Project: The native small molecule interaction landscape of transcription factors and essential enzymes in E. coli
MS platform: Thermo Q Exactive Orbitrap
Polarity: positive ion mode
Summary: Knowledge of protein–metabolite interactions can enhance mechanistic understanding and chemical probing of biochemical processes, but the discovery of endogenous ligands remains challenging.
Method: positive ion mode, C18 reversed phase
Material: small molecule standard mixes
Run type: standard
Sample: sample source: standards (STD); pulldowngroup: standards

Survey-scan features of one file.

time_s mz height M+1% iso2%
336 232.076 7.7e4 - -
336 229.216 7.6e4 - -
336 381.337 7.4e4 - -
336 201.149 6.3e4 - -
336 329.249 5.8e4 - -
336 363.325 3.8e4 - -
336 379.320 3.7e4 - -
336 345.280 3.4e4 - -
337 429.319 2.1e5 26 -
337 473.345 1.3e5 31 -
337 380.337 9.1e4 - -
337 517.372 8.0e4 - -
337 732.548 7.0e4 - -
337 267.232 5.5e4 - -
337 451.363 4.9e4 - -
338 600.469 2.9e5 33 -
338 644.495 2.0e5 33 -
338 688.522 1.2e5 43 -
338 407.337 7.2e4 - -
338 561.398 6.4e4 - -
338 605.424 3.5e4 - -
338 282.251 3.4e4 - -
338 649.450 2.6e4 - -
339 393.298 7.6e4 - -
339 254.248 4.2e4 - -
339 247.206 2.9e4 - -
339 399.274 2.7e4 - -
341 428.338 1.3e5 28 -
341 336.326 7.8e4 - -
341 301.216 5.2e4 - -
341 259.206 2.8e4 - -
342 297.242 1.4e5 - -
342 275.258 1.3e5 - -
342 242.248 1.0e5 - -
342 497.309 3.6e4 - -
342 289.252 3.3e4 - -
343 341.267 1.1e5 - -
343 319.285 8.3e4 - -
343 286.274 8.1e4 - -
343 413.289 5.9e4 - -
